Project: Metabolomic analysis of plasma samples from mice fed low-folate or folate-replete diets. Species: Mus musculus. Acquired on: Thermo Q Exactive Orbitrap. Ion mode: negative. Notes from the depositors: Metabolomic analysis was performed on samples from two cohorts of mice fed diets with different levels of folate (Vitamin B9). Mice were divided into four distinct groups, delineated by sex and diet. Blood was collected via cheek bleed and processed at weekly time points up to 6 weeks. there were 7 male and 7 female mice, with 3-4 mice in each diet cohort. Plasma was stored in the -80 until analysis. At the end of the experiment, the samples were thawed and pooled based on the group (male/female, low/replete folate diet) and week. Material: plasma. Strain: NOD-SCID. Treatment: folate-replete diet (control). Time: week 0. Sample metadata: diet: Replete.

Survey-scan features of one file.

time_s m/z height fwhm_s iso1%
119 328.250 1.5e6 15 -
119 498.291 4.2e5 12 35
120 221.082 4.7e5 8 -
121 143.108 1.1e7 8 8
121 199.008 1.9e6 10 -
121 343.214 1.2e6 10 -
122 155.108 1.1e6 9 -
123 333.008 9.1e5 10 19
124 198.114 4.6e5 7 -
126 242.177 1.5e7 7 14
126 141.093 4.2e5 14 -
127 337.040 4.8e5 14 19
128 129.092 1.1e7 6 7
128 514.286 3.1e6 9 29
128 415.199 3.9e5 8 -
129 249.150 2.8e6 8 32
129 499.308 1.9e6 8 32
129 371.220 4.6e5 6 -
130 153.020 9.9e6 8 7
130 237.125 3.5e6 7 11
130 228.161 3.3e6 5 13
130 171.103 2.0e6 8 11
130 378.243 8.0e5 8 19
131 237.187 3.9e6 6 14
131 300.183 2.3e6 6 14
131 243.124 1.4e6 6 13
131 195.176 1.1e6 6 12
131 175.098 1.0e6 5 -
131 315.182 9.8e5 6 18
131 265.120 9.6e5 5 13
131 244.156 9.1e5 5 -
131 205.109 8.1e5 6 -
131 186.114 7.6e5 10 -
131 256.156 7.2e5 6 -
131 185.028 6.5e5 10 -
131 281.177 6.2e5 7 -
131 268.156 4.5e5 6 -
131 187.098 4.4e5 14 -
131 540.366 4.2e5 5 -
131 157.087 4.0e5 8 -
131 240.125 3.9e5 10 -
131 387.204 3.9e5 8 -
133 115.077 8.3e6 6 7
133 214.146 6.6e6 5 11
133 129.056 5.6e6 14 6
133 172.098 3.0e6 6 9
133 242.140 3.0e6 6 12
133 300.194 1.6e6 6 16
133 267.124 1.4e6 5 17
133 443.157 1.2e6 5 20
133 212.130 1.1e6 6 -
133 526.351 9.3e5 6 22
133 309.102 9.2e5 6 -
133 825.740 8.5e5 7 130
133 407.282 6.8e5 6 30
133 257.176 5.4e5 6 -
133 262.672 4.9e5 5 -
133 258.135 3.9e5 8 -
134 429.178 8.2e5 8 23
134 512.335 6.5e5 6 24
137 172.992 1.9e6 5 -
137 206.083 1.7e6 14 12
137 295.131 1.1e6 12 14
140 166.055 2.7e6 12 -
143 200.130 1.9e6 40 11
144 222.027 1.6e6 31 -
145 93.034 4.7e5 7 8
148 172.992 3.8e7 13 7
149 137.025 4.3e5 15 -
154 91.022 1.0e6 40 -
156 253.051 5.7e5 17 17
157 192.067 1.6e6 29 12
158 131.072 5.3e5 24 -
160 249.023 4.3e5 13 14
164 158.083 4.6e5 33 -
165 173.987 6.0e5 12 -
170 115.040 1.1e6 18 5
173 188.987 1.4e7 11 7
173 166.055 2.9e6 35 -
173 109.030 4.0e5 9 8
174 94.981 3.7e6 83 -
175 101.061 8.1e5 27 6
180 216.125 1.6e6 31 11
180 178.051 7.5e5 20 10
180 125.036 4.0e5 17 -
182 238.970 8.4e5 12 7
182 190.055 7.9e5 21 -
183 246.135 4.5e5 24 18
184 121.030 2.4e6 15 8
184 417.120 1.6e6 25 23
184 217.018 4.6e5 13 10
186 166.055 3.1e6 31 -
190 245.094 4.2e5 19 -
194 186.114 1.7e7 27 10
194 117.056 1.1e6 15 -
195 94.981 3.6e6 13 -
201 204.982 7.6e5 13 7
202 188.003 2.6e6 12 6
207 202.052 1.3e6 18 13
207 124.992 9.1e5 12 -
209 166.055 3.0e6 12 -
218 87.045 4.8e5 30 -
219 387.070 5.0e5 24 19
220 202.109 1.1e6 26 -
222 172.098 9.8e5 5 -
227 94.981 3.8e6 23 -
227 166.055 3.1e6 11 -
234 279.996 2.3e6 13 8
235 261.044 5.6e5 21 11
240 166.055 3.2e6 17 -
240 204.067 2.0e6 16 11
240 349.003 4.2e5 18 -
244 212.003 3.8e7 16 8
244 79.957 4.0e5 11 -
247 172.098 7.4e6 28 9
247 179.035 1.2e6 20 10
248 94.981 4.1e6 25 -
248 165.056 5.3e5 19 -
253 166.055 3.2e6 17 -
254 103.040 2.0e6 19 5
254 91.022 6.6e5 166 -
256 94.981 4.0e6 10 -
256 146.909 4.3e5 12 -
265 87.009 2.2e6 13 3
267 215.104 4.3e5 29 -
269 94.981 4.0e6 36 -
269 166.055 3.2e6 7 -
275 166.055 3.2e6 11 -
281 112.052 9.0e5 17 4
282 115.071 4.2e5 16 4
283 218.104 1.1e6 30 10
285 164.072 1.3e6 5 -
285 222.992 8.1e5 14 7
289 174.099 9.9e5 5 -
290 166.018 7.6e5 5 -
291 166.055 3.2e6 26 -
291 218.997 4.1e5 18 8
300 164.072 9.0e6 20 10
300 94.981 4.0e6 20 -
300 111.020 5.0e5 19 6
300 147.046 4.2e5 19 11
302 174.099 3.6e6 20 -
303 166.018 3.3e6 19 5
304 338.038 5.4e5 26 13
306 158.083 1.4e6 8 -
306 181.051 1.3e6 19 12
312 196.029 5.1e5 19 7
315 158.083 1.5e6 12 -
318 269.067 1.6e6 20 14
319 172.958 8.5e5 72 -
320 166.055 3.4e6 15 -
321 103.040 1.3e6 18 -
326 253.120 4.1e5 23 16
327 172.958 9.3e5 10 -
328 89.025 2.1e6 5 -
332 166.055 3.5e6 11 -
332 139.007 5.0e5 102 -
333 89.025 2.2e7 4 -
333 172.958 1.0e6 6 -
335 89.025 6.8e7 5 -
335 91.029 4.1e5 5 -
337 166.055 3.7e6 15 -
338 94.981 4.2e6 48 -
338 221.013 2.3e6 7 5
338 298.990 4.6e5 7 -
339 825.740 4.2e5 74 -
340 89.047 4.6e5 3 -
341 130.088 1.6e7 19 6
341 187.049 6.9e5 5 20
341 271.975 5.3e5 17 24
342 137.105 2.7e6 15 -
342 269.980 1.3e6 17 -
342 287.990 4.1e5 15 -
344 89.025 1.8e8 10 3
344 270.976 5.0e6 17 -
344 188.046 3.5e6 16 18
344 288.987 1.7e6 16 -
344 291.090 1.0e6 12 -
344 187.049 7.2e5 15 19
344 348.954 6.8e5 17 -
344 192.999 5.8e5 17 -
344 366.964 4.7e5 16 -
345 193.072 4.1e6 16 7
345 387.078 8.1e5 14 14
345 301.057 8.0e5 20 -
345 87.009 5.3e5 17 -
345 826.074 4.5e5 84 27
346 115.021 7.3e5 16 -
347 89.025 1.8e8 13 0
347 187.042 5.5e7 16 -
347 186.046 1.5e7 16 -
349 90.028 6.1e6 10 1
349 89.022 1.0e6 8 -
350 89.028 8.9e5 13 -
350 89.003 5.3e5 16 -
354 166.055 3.6e6 7 -
355 103.040 9.9e5 17 5
356 143.108 4.5e5 336 -
365 269.126 8.0e5 21 14
368 166.055 3.4e6 21 -
369 137.105 2.4e6 18 -
370 289.057 3.9e5 17 13
372 94.981 3.9e6 28 -
372 267.074 3.8e6 19 11
372 123.902 4.9e5 22 -
373 148.044 1.1e6 5 -
373 135.032 7.3e5 18 -
374 196.073 1.1e6 15 9
376 144.067 3.9e5 16 -
377 119.035 4.7e5 15 -
379 148.044 2.7e6 6 15
381 155.010 1.0e6 14 6
381 111.020 8.3e5 14 4
381 302.001 6.2e5 16 -
381 322.010 4.9e5 26 -
382 128.036 5.4e6 16 6
382 154.058 1.0e6 16 -
382 139.052 6.6e5 16 6
385 170.997 6.0e5 141 -
385 116.051 4.3e5 16 -
386 203.083 1.5e7 18 12
386 377.049 1.5e6 18 15
386 429.156 6.4e5 14 25
386 132.868 5.5e5 136 -
386 414.172 5.3e5 18 19
387 225.065 8.6e5 21 -
389 408.092 9.7e5 19 17
390 172.958 1.1e6 27 -
390 201.114 5.2e5 21 10
395 495.120 9.1e5 21 22
396 348.088 7.4e5 21 14
398 139.007 6.8e5 102 -
399 187.073 1.4e6 13 8
400 172.958 1.4e6 23 -
400 144.031 4.5e5 14 7
401 163.062 9.7e5 5 -
405 124.992 7.9e6 6 -
406 166.055 3.6e6 77 -
407 163.062 3.8e6 7 -
407 146.046 5.8e5 14 6
409 124.992 1.0e7 9 2
409 119.035 2.4e6 8 5
411 223.009 4.1e5 15 -
412 137.036 1.8e6 14 7
413 189.041 9.5e5 13 8
418 243.063 3.9e6 15 10
420 94.981 3.8e6 5 -
426 94.981 4.2e6 8 -
428 259.130 9.1e5 15 12
428 293.115 4.5e5 14 18
432 116.072 8.9e6 14 6
432 122.086 7.9e5 14 -
433 94.981 4.1e6 11 -
433 217.109 9.2e5 14 11
434 149.046 1.6e6 7 5
436 129.020 4.9e5 18 7
436 191.020 4.5e5 23 6
440 152.996 1.3e6 5 -
440 123.902 5.9e5 111 -
441 282.085 5.2e5 15 11
441 173.057 4.2e5 13 9
443 319.068 6.8e5 14 14
445 152.996 1.7e6 7 4
445 366.081 3.9e5 15 -
449 187.098 2.1e6 17 10
449 120.070 7.4e5 13 -
450 114.056 2.9e6 13 6
456 187.109 5.6e5 13 8
460 354.033 1.6e6 15 13
460 202.049 7.4e5 17 9
462 180.067 8.6e6 14 10
462 190.094 2.8e6 14 -
462 383.124 8.5e5 11 19
462 91.022 5.9e5 88 -
463 364.060 5.5e5 15 10
463 393.151 5.2e5 12 11
463 391.156 4.3e5 17 18
464 105.020 4.6e5 14 -
465 94.981 4.1e6 8 -
465 232.925 5.2e5 83 -
468 149.046 6.0e5 14 6
472 165.041 5.0e5 17 -
478 94.981 4.4e6 17 -
479 277.087 8.7e5 12 10
481 166.055 3.1e6 27 -
481 154.948 1.1e6 88 -
482 135.030 5.6e5 5 -
482 313.069 4.4e5 12 14
483 94.981 4.5e6 9 -
484 172.958 2.1e6 85 -
487 173.094 3.6e6 13 8
488 167.021 4.2e5 4 -
489 203.093 5.0e5 12 10
494 167.022 1.5e7 5 -
494 164.039 5.3e5 11 -
498 167.022 2.2e7 9 6
498 335.051 7.0e6 9 10
498 189.004 4.9e5 11 -
500 173.082 1.1e6 9 10
500 245.115 3.9e5 12 10
502 169.850 6.0e5 8 -
502 91.022 5.6e5 8 -
502 167.852 4.2e5 8 -
503 80.917 1.5e6 6 -
503 222.765 6.8e5 9 -
503 224.763 5.2e5 9 -
503 165.041 5.0e5 12 6
504 270.946 9.6e5 12 6
505 135.030 6.9e6 14 5
505 78.919 1.5e6 5 -
505 157.037 1.4e6 7 -
505 132.868 1.4e6 5 -
505 123.902 7.3e5 8 -
505 245.044 4.1e5 13 9
507 178.816 1.1e6 9 -
507 176.818 7.1e5 11 -
507 180.813 5.3e5 9 -
507 213.785 4.3e5 7 -
508 134.866 2.4e6 5 -
508 80.917 1.9e6 5 -
508 78.919 1.7e6 13 -
508 214.784 5.3e5 9 -
509 332.860 5.6e5 12 16
509 330.862 5.0e5 12 16
509 216.781 4.7e5 9 -
510 169.835 1.4e6 11 -
510 254.883 9.5e5 13 -
510 199.806 4.6e5 9 -
510 346.163 4.2e5 23 15
511 134.866 3.6e6 20 -
511 80.917 1.8e6 6 -
511 197.809 9.8e5 9 -
511 252.885 9.1e5 13 -
511 195.811 7.2e5 9 -
512 226.997 2.6e6 19 7
512 201.077 9.5e5 8 9
512 203.093 6.6e5 8 9
515 157.037 2.9e6 11 4
515 166.055 1.5e6 9 -
515 650.142 6.2e5 14 44
515 258.983 5.3e5 22 7
516 208.935 5.1e6 11 -
516 210.932 2.1e6 9 -
516 286.913 1.7e6 11 -
516 89.025 1.2e6 22 -
516 312.909 1.0e6 9 26
516 330.920 8.1e5 8 24
516 288.910 7.4e5 9 -
516 258.922 7.0e5 8 -
516 311.126 5.8e5 11 14
516 209.935 5.6e5 9 13
516 336.899 4.3e5 8 23
517 232.925 1.6e6 11 -
517 94.925 7.4e5 9 -
517 196.065 4.4e5 16 9
518 92.928 1.1e6 15 -
518 246.058 1.1e6 16 10
518 96.970 1.0e6 12 -
518 128.892 4.4e5 10 11
519 330.084 4.7e5 10 19
521 319.007 2.5e6 9 15
521 285.062 1.4e6 9 16
521 318.011 6.9e5 8 -
521 282.034 5.0e5 12 -
522 94.925 6.6e5 7 -
523 132.868 3.5e6 26 -
523 136.863 1.1e6 26 -
523 134.895 4.2e5 20 -
523 160.842 3.9e5 19 -
524 215.033 5.4e7 35 7
525 170.834 1.6e6 19 -
525 167.837 1.1e6 10 -
525 171.832 6.6e5 9 -
525 71.014 4.4e5 3 -
526 293.011 1.3e6 19 6
526 113.025 1.3e6 7 -
526 168.837 1.0e6 22 -
526 154.063 7.9e5 3 -
526 172.831 7.8e5 23 -
526 118.051 5.7e5 5 -
528 89.025 2.1e6 9 -
530 89.025 2.2e6 17 -
532 88.041 7.9e5 5 -
532 71.014 5.9e5 8 -
533 118.051 3.0e6 8 5
533 298.115 9.2e5 15 12
533 123.062 5.0e5 14 -
536 154.063 1.5e7 19 7
536 171.007 1.8e6 10 3
536 132.868 1.8e6 13 -
536 318.097 7.4e5 12 10
537 163.074 5.4e6 19 -
537 242.080 6.3e5 14 9
537 256.096 5.4e5 12 7
538 197.023 4.0e5 12 -
539 195.052 1.6e7 12 6
539 88.041 3.7e6 8 3
539 383.101 3.0e6 9 15
539 118.051 1.7e6 12 -
539 310.126 8.5e5 14 14
